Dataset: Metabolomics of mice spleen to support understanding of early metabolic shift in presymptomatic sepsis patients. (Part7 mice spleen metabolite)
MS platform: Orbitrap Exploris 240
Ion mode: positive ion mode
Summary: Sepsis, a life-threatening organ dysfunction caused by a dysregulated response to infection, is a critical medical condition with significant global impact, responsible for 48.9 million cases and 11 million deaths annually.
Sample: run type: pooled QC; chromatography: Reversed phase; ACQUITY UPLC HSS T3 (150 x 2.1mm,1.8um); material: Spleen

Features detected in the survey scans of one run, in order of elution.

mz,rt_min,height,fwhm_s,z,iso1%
259.105,5.80,2.2e6,3,1,13
282.143,5.80,1.7e6,4,1,11
473.240,5.80,1.5e6,2,-,-
242.100,5.80,1.3e6,3,-,-
373.209,5.80,7.7e5,3,-,-
352.187,5.80,4.4e5,3,-,-
482.765,5.80,4.3e5,3,-,-
487.275,5.80,4.1e5,3,-,-
290.171,5.80,3.9e5,3,-,-
632.552,5.80,3.0e5,3,-,-
337.048,5.80,2.9e5,3,-,-
202.107,5.80,2.7e5,3,-,-
614.944,5.80,2.6e5,3,-,-
404.229,5.81,1.2e6,3,1,20
240.079,5.81,9.3e5,3,-,-
333.156,5.81,8.7e5,3,-,-
379.197,5.81,7.1e5,3,-,-
643.341,5.81,5.2e5,3,-,-
269.160,5.81,3.5e5,5,-,-
555.326,5.81,2.8e5,3,-,-
136.076,5.82,1.8e6,3,-,-
137.060,5.82,1.1e6,3,-,-
218.079,5.82,9.7e5,3,-,-
460.751,5.82,9.1e5,3,2,51
464.025,5.82,6.8e5,3,2,50
636.338,5.82,5.5e5,2,3,71
927.043,5.82,5.2e5,3,2,117
384.115,5.82,5.1e5,3,-,-
104.053,5.82,4.8e5,3,-,-
331.198,5.82,4.6e5,3,-,-
625.692,5.82,3.9e5,3,3,88
388.219,5.82,3.8e5,3,-,-
544.234,5.82,3.7e5,3,-,-
528.267,5.82,3.6e5,3,2,60
206.139,5.82,2.9e5,5,-,-
316.187,5.82,2.8e5,9,-,-
420.235,5.82,2.7e5,3,-,-
404.193,5.83,1.7e6,3,1,21
297.144,5.83,1.7e6,3,-,-
400.198,5.83,1.4e6,5,1,24
